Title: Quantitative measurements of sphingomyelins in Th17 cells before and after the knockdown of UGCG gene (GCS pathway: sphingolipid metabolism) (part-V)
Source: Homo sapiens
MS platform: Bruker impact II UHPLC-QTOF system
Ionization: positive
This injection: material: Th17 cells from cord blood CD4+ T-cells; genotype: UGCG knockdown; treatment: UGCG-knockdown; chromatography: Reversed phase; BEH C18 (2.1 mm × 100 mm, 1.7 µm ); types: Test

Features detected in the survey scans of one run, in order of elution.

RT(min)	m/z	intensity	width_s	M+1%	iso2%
2.62	1024.610	1.6e3	4	62	-
2.63	499.310	5.6e3	5	50	-
2.63	455.285	2.2e3	5	44	-
2.63	980.584	2.1e3	5	62	17
2.63	366.001	1.6e3	4	-	-
2.63	335.122	1.0e3	8	-	-
2.63	367.998	7.9e2	4	-	-
2.63	697.949	7.4e2	9	-	-
2.63	477.298	3.6e3	5	65	-
2.63	493.350	8.5e2	5	44	-
2.63	384.011	8.0e2	4	-	-
2.63	409.025	7.8e2	4	-	-
2.63	375.061	7.8e2	4	-	-
2.64	892.535	4.4e3	5	55	20
2.64	936.560	3.2e3	6	51	20
2.64	407.027	1.3e3	5	-	-
2.64	267.169	8.6e2	9	-	-
2.65	350.251	1.1e3	21	-	-
2.65	340.354	1.1e3	6	-	-
2.65	389.211	1.1e3	8	-	-
2.65	697.448	8.2e2	8	48	-
2.65	433.272	7.9e2	6	51	-
2.66	848.510	5.1e3	6	51	18
2.66	804.484	5.1e3	6	62	16
2.66	318.115	3.3e3	12	-	-
2.66	796.535	1.2e3	6	47	-
2.66	281.166	8.7e2	13	-	-
2.66	840.561	7.6e2	7	48	-
2.66	792.564	7.5e2	5	56	-
2.67	334.029	5.7e3	4	20	49
2.67	359.088	3.2e3	13	-	-
2.67	579.288	2.4e3	9	35	-
2.68	319.111	1.7e3	13	22	-
2.68	272.107	1.2e3	4	-	-
2.68	375.056	1.2e3	3	33	51
2.68	312.193	7.8e2	11	-	-
2.68	205.082	5.2e3	12	17	-
2.68	760.458	5.1e3	6	49	15
2.68	708.484	3.3e3	6	41	-
2.68	358.104	2.8e3	14	-	-
2.68	752.510	1.9e3	8	46	16
2.68	352.039	1.3e3	4	-	-
2.68	748.536	1.0e3	5	47	-
2.68	646.406	9.1e2	11	-	-
2.68	330.207	7.9e2	9	-	-
2.69	716.432	4.0e3	6	49	16
2.69	704.510	1.2e3	6	49	-
2.69	653.422	8.6e2	3	-	-
2.70	672.406	3.0e3	6	51	-
2.70	385.105	1.7e3	13	-	-
2.70	660.484	1.5e3	8	38	-
2.70	361.086	1.4e3	15	28	-
2.70	200.197	1.2e3	15	-	-
2.70	399.175	8.7e2	9	-	-
2.71	588.382	2.2e3	4	36	-
2.71	616.458	1.8e3	6	37	-
2.71	349.255	8.6e2	9	-	-
2.72	620.432	5.3e3	8	39	10
2.72	664.458	3.8e3	8	48	-
2.72	342.370	2.2e3	5	26	-
2.72	298.343	1.4e3	5	-	-
2.72	270.241	1.0e3	11	-	-
2.72	354.239	9.7e2	5	-	-
2.72	370.214	9.0e2	14	-	-
2.73	331.245	3.3e3	10	-	-
2.73	628.380	1.9e3	7	50	-
2.73	268.080	9.5e2	5	-	-
2.74	528.406	1.9e3	7	-	-
2.74	597.476	1.4e3	5	33	-
2.74	584.353	1.4e3	6	48	-
2.74	391.198	1.1e3	7	-	-
2.74	353.245	1.0e3	15	-	-
2.74	540.330	8.2e2	6	-	-
2.74	330.261	4.4e3	9	-	-
2.74	362.911	2.5e3	5	28	67
2.74	572.432	1.8e3	6	35	-
2.74	403.937	1.8e3	4	25	59
2.74	655.499	8.6e2	8	46	-
2.74	540.326	8.6e2	7	-	-
2.75	532.380	5.9e3	11	36	8
2.75	300.989	1.1e3	4	-	-
2.76	488.354	5.1e3	11	34	9
2.76	409.279	4.4e3	12	22	-
2.76	529.409	8.8e2	7	-	-
2.76	244.224	8.6e2	5	-	-
2.76	400.250	8.6e2	8	-	-
2.76	380.921	7.6e2	5	-	-
2.77	228.266	2.5e3	8	17	-
2.77	371.323	2.4e3	12	-	-
2.77	484.380	1.9e3	8	27	-
2.78	444.328	4.5e3	9	-	-
2.78	400.302	2.7e3	8	-	-
2.79	440.354	1.5e3	7	33	-
2.79	297.200	1.2e3	8	-	-
2.79	383.275	1.1e3	8	39	-
2.79	336.307	8.0e2	13	-	-
2.79	339.286	7.9e2	9	-	-
2.79	491.370	1.4e3	5	43	-
2.79	396.328	1.4e3	6	-	-
2.79	452.319	1.0e3	11	-	-
2.79	429.235	9.4e2	5	-	-
2.80	399.247	4.4e3	8	-	-
2.80	356.276	1.8e3	8	38	-
2.80	445.331	1.1e3	12	-	-
2.80	401.305	8.0e2	6	-	-
2.80	490.326	7.9e2	8	-	-
2.81	247.224	3.2e3	10	-	-
2.81	546.370	2.1e3	7	63	-
2.81	393.305	1.7e3	12	-	-
2.81	568.383	1.5e3	7	66	-
2.81	590.395	9.9e2	7	73	-
2.81	361.972	9.6e2	4	-	-
2.81	363.971	7.4e2	4	-	-
2.82	291.250	2.0e3	10	-	-
2.82	269.206	1.5e3	12	-	-
2.82	369.122	1.3e3	6	-	-
2.82	427.263	1.3e3	12	-	-
2.82	313.174	8.4e2	10	-	-
2.82	214.249	8.1e2	8	-	-
2.83	468.306	2.4e3	5	36	-
2.83	297.079	1.4e3	10	-	-
2.83	291.052	1.2e3	73	-	-
2.83	335.276	9.4e2	5	-	-
2.84	524.357	2.9e3	6	64	-
2.84	427.064	2.1e3	9	41	35
2.84	496.343	1.2e3	10	-	-
2.84	584.396	8.9e2	8	-	-
2.84	300.286	8.3e2	9	-	-
2.84	986.652	8.3e2	6	71	-
2.84	512.340	8.2e2	7	67	-
2.84	502.344	3.7e3	6	55	-
2.84	319.281	1.3e3	8	-	-
2.84	411.090	1.2e3	10	45	-
2.84	257.208	8.2e2	13	-	-
2.84	475.149	7.8e2	11	-	-
2.84	749.460	7.6e2	5	72	-
2.84	588.382	7.4e2	7	-	-
2.85	368.216	5.0e3	15	-	-
2.85	352.242	4.0e3	16	-	-
2.85	942.626	2.2e3	5	52	-
2.85	540.370	1.2e3	8	42	-
2.85	372.240	9.4e2	6	-	-
2.85	874.566	9.2e2	6	-	-
2.86	480.331	4.5e3	5	56	-
2.86	270.312	3.7e3	13	21	-
2.86	830.541	1.5e3	6	31	-
2.86	786.514	1.4e3	6	59	-
2.86	380.333	1.4e3	12	-	-
2.86	425.362	8.6e2	9	-	-
2.86	727.447	7.9e2	6	106	-
2.86	407.332	7.8e2	7	-	-
2.87	458.318	5.0e3	5	49	-
2.87	705.433	1.5e3	5	64	-
2.87	459.175	1.5e3	10	34	-
2.87	503.201	1.4e3	11	37	-
2.87	331.263	9.8e2	14	-	-
2.87	556.401	9.5e2	9	-	-
2.87	600.427	8.0e2	11	-	-
2.88	898.602	3.7e3	6	52	16
2.88	436.305	3.3e3	5	53	-
2.88	429.223	1.7e3	6	-	-
2.88	413.248	1.4e3	6	29	-
2.88	519.174	1.4e3	5	-	-
2.88	520.390	1.2e3	7	88	-
2.88	557.441	9.8e2	9	-	-
2.88	472.323	7.4e2	11	-	-
2.89	468.385	4.3e3	9	32	-
2.89	512.411	3.7e3	10	-	-
2.89	494.320	3.3e3	9	35	-
2.89	424.359	3.0e3	9	-	-
2.89	661.407	2.5e3	5	82	-
2.89	683.421	2.0e3	5	87	-
2.89	600.463	1.9e3	8	43	-
2.89	742.489	1.8e3	6	41	-
2.89	698.463	1.6e3	7	50	-
2.89	460.290	9.5e2	5	-	-
2.89	547.227	8.1e2	10	-	-
2.89	516.349	7.6e2	6	-	-
2.90	425.211	3.2e3	5	24	-
2.90	414.292	1.6e3	6	50	-
2.90	330.157	9.1e2	7	-	-
2.90	342.316	8.6e2	7	-	-
2.90	299.059	8.4e2	10	-	-
2.90	468.989	7.6e2	4	-	-
2.90	441.184	4.4e3	6	24	15
2.90	617.380	3.7e3	5	80	-
2.90	639.393	2.9e3	5	81	-
2.90	556.437	2.8e3	9	-	-
2.90	654.437	1.7e3	6	54	-
2.91	403.229	2.4e3	6	-	-
2.91	329.156	2.2e3	5	-	-
2.91	610.411	1.5e3	6	42	-
2.91	513.414	1.0e3	10	-	-
2.91	371.159	8.3e2	11	-	-
2.92	344.222	1.6e3	8	-	-
2.92	258.240	1.3e3	7	-	-
2.92	566.385	1.1e3	7	42	-
2.92	702.495	1.1e3	6	46	-
2.92	379.268	9.4e2	7	-	-
2.93	325.318	4.8e3	4	23	-
2.93	595.368	4.4e3	5	74	-
2.94	551.341	4.5e3	4	26	-
2.94	573.354	4.5e3	5	71	-
2.94	341.313	3.4e3	7	-	-
2.94	658.468	1.5e3	7	45	-
2.94	293.244	1.1e3	12	-	-
2.95	1084.641	9.7e2	5	64	-
2.95	571.122	8.5e2	3	-	-
2.95	526.390	3.4e3	7	34	-
2.95	507.316	2.3e3	5	68	-
2.95	614.443	1.9e3	10	41	-
2.95	283.260	1.4e3	41	-	-
2.95	586.448	7.9e2	10	-	-
2.95	284.043	7.7e2	6	-	-
2.96	529.328	3.5e3	5	62	-
2.96	570.417	3.1e3	6	34	-
2.96	551.843	3.0e3	5	39	-
2.96	996.593	2.2e3	5	60	22
2.96	549.411	1.9e3	5	59	-
2.96	1040.617	1.5e3	5	53	-
2.96	533.167	7.8e2	5	-	-
2.97	952.568	3.2e3	4	47	21
2.97	542.421	7.9e2	11	-	-
2.98	245.172	3.0e3	6	26	-
2.98	454.369	1.1e3	7	38	-
2.98	498.395	1.1e3	12	-	-
2.98	349.140	1.1e3	6	-	-
2.98	413.262	7.4e2	13	-	-
2.99	309.200	3.3e3	5	21	-
2.99	325.174	2.8e3	5	24	-
2.99	485.302	1.2e3	6	76	-
2.99	612.223	1.1e3	4	51	73
2.99	532.351	1.1e3	4	-	-
2.99	560.382	1.1e3	4	-	-
2.99	529.378	1.1e3	6	-	-
2.99	507.364	8.8e2	8	-	-
2.99	353.263	8.8e2	8	-	-
2.99	647.187	8.4e2	4	-	-
2.99	279.228	7.4e2	31	-	-
3.00	482.364	4.1e3	7	33	-
3.00	864.519	3.9e3	5	61	20
3.00	908.544	3.9e3	5	56	22
3.00	693.188	2.9e3	4	38	105
3.00	566.241	2.6e3	4	41	51
3.00	669.188	2.4e3	4	37	101
3.00	607.267	2.3e3	5	48	48
3.00	545.345	2.2e3	4	-	-
3.00	525.248	1.5e3	3	39	-
3.00	271.144	9.6e2	9	-	-
3.00	727.241	8.8e2	3	-	-
3.00	729.241	8.6e2	4	-	-
3.00	215.080	8.5e2	5	-	-
3.00	227.162	8.1e2	5	-	-
3.00	438.339	4.5e3	7	30	-
3.00	509.275	2.1e3	4	39	-
3.00	520.333	1.1e3	9	-	-
3.00	645.190	1.0e3	3	-	-
3.01	468.988	4.4e3	4	35	62
3.01	214.213	2.7e3	5	-	-
3.01	410.343	1.2e3	6	-	-
3.01	485.351	1.1e3	7	58	-
3.01	580.412	1.1e3	10	80	-
3.01	510.015	9.7e2	3	-	-
3.01	354.238	9.3e2	6	-	-
3.01	602.425	8.1e2	11	-	-
3.01	322.292	7.7e2	12	-	-
3.02	820.493	3.4e3	5	62	23
3.02	525.470	1.8e3	4	37	-
3.02	463.339	1.2e3	6	70	-
3.02	281.244	9.9e2	12	-	-
3.02	504.375	8.1e2	6	-	-
3.02	349.291	7.9e2	8	-	-
3.03	414.317	2.7e3	7	27	-
3.03	256.260	2.6e3	5	-	-
3.03	776.467	2.6e3	5	53	-
3.03	377.286	1.9e3	7	-	-
3.03	514.373	1.4e3	11	75	-
3.03	441.324	1.3e3	6	56	-
3.03	558.399	1.3e3	9	-	-
3.03	360.336	1.2e3	8	-	-
3.03	327.191	1.0e3	7	-	-
3.03	623.409	8.3e2	11	65	-
3.04	394.313	2.5e3	8	30	-
3.04	732.442	2.3e3	5	47	-
3.04	305.265	2.0e3	7	23	-
3.04	578.433	1.8e3	6	63	-
3.04	536.386	1.6e3	9	51	-
3.04	864.618	1.1e3	5	40	-
3.04	780.541	1.0e3	7	-	-
3.04	815.370	8.7e2	4	56	-
3.04	720.484	8.2e2	6	-	-
3.05	355.242	1.6e3	8	24	-
3.05	378.290	1.6e3	6	41	-
3.05	736.515	1.3e3	7	45	-
3.05	388.320	1.3e3	5	-	-
3.05	397.293	1.2e3	7	-	-
3.05	350.287	1.2e3	9	-	-
3.05	385.175	7.8e2	8	-	-
3.06	326.266	2.4e3	7	24	-
3.06	369.220	2.3e3	9	-	-
3.06	227.198	2.3e3	9	-	-
3.06	333.261	2.1e3	6	-	-
3.06	492.360	1.9e3	10	54	-
3.06	692.489	1.7e3	7	56	-
3.06	820.593	1.6e3	6	69	-
3.06	470.347	1.6e3	11	66	-
3.06	648.463	1.6e3	7	-	-
3.06	370.292	1.3e3	7	-	-
3.06	358.238	9.6e2	7	-	-
3.06	256.225	7.6e2	5	-	-
3.06	776.567	3.4e3	6	45	15
3.06	283.221	2.3e3	7	-	-
3.06	340.225	2.0e3	4	-	-
3.06	356.198	1.8e3	5	28	-
3.06	688.415	1.5e3	5	61	-
3.06	604.437	1.5e3	7	-	-
3.06	318.243	1.5e3	5	-	-
3.06	419.313	1.2e3	6	-	-
3.06	558.901	8.6e2	11	-	-
3.06	541.396	7.6e2	5	74	-
3.07	261.239	4.5e3	7	21	-
3.07	352.243	3.7e3	9	32	-
3.07	351.741	2.2e3	5	-	-
3.07	311.216	1.9e3	7	-	-
3.07	349.247	1.6e3	6	-	-
3.07	299.195	9.5e2	9	-	-
3.08	732.542	4.8e3	6	46	18
3.08	330.242	4.3e3	4	-	-
3.08	331.221	1.9e3	7	30	-
3.08	347.195	1.6e3	8	36	-
3.08	300.232	1.1e3	5	-	-
3.08	348.253	9.6e2	4	-	-
3.08	289.234	8.4e2	11	-	-
3.09	370.235	4.3e3	5	-	-
3.09	484.217	1.4e3	5	39	-
3.09	443.215	1.4e3	6	36	-
3.09	388.210	1.1e3	6	-	-
3.10	591.477	3.8e3	5	39	11
3.10	607.453	2.9e3	6	41	-
3.10	355.365	2.2e3	4	33	-
3.10	560.411	1.8e3	7	35	-
3.10	585.490	1.2e3	6	40	-
3.10	298.344	9.3e2	4	-	-
3.10	427.241	9.2e2	16	-	-
3.11	516.385	1.2e3	7	48	-
3.11	711.383	1.1e3	5	60	-
3.11	343.328	5.3e3	4	23	-
3.11	286.234	2.3e3	7	33	-
3.11	324.191	1.8e3	7	27	-
3.11	308.217	1.8e3	5	27	-
3.11	472.359	8.2e2	8	-	-
3.12	230.208	1.2e3	6	-	-
3.12	466.116	1.1e3	5	-	-
3.12	365.757	1.0e3	4	52	-
3.12	835.612	9.4e2	12	-	-
3.12	385.151	9.1e2	6	-	-
3.12	381.286	8.3e2	3	-	-
3.13	251.044	3.3e3	5	-	-
3.13	549.170	1.7e3	6	31	30
3.13	448.334	1.5e3	9	45	-
3.13	341.350	1.1e3	6	-	-
3.13	528.241	1.0e3	7	50	-
3.13	326.229	9.9e2	3	-	-
3.14	270.312	4.1e3	5	29	-
3.14	584.433	1.4e3	8	50	-
3.14	401.124	1.4e3	5	-	-
3.14	342.201	1.3e3	5	-	-
3.14	370.216	1.3e3	5	-	-
3.14	878.633	1.2e3	10	-	-
3.14	559.089	9.8e2	3	-	-
3.14	365.309	7.7e2	6	-	-
3.14	303.286	7.4e2	9	-	-
3.15	540.407	3.0e3	7	-	-
3.15	834.608	2.1e3	9	-	-
3.15	281.048	7.9e2	7	-	-
3.16	398.209	5.3e3	4	29	-
3.16	318.206	3.0e3	5	26	-
3.16	399.354	2.8e3	6	-	-
3.16	636.474	1.5e3	5	68	-
3.16	400.224	1.4e3	6	-	-
3.16	426.320	1.2e3	10	-	-
3.16	300.196	9.2e2	4	-	-
3.16	437.310	4.4e3	6	29	-
3.16	501.083	4.2e3	5	42	36
3.16	790.583	3.3e3	10	48	-
3.16	371.098	3.3e3	5	38	26
3.16	496.381	3.2e3	6	27	-
3.16	445.116	3.0e3	5	44	27
3.16	485.109	2.0e3	4	43	-
3.16	297.079	1.7e3	6	-	-
3.16	299.058	1.3e3	7	-	-
3.16	299.254	1.3e3	15	-	-
3.16	470.048	1.2e3	4	-	-
3.16	223.061	1.0e3	4	-	-
3.16	672.485	9.5e2	9	-	-
3.16	347.312	9.2e2	5	-	-
3.17	746.557	4.7e3	11	43	17
3.17	452.355	3.0e3	6	30	-
3.17	228.229	2.9e3	7	23	-
3.17	445.231	2.3e3	15	-	-
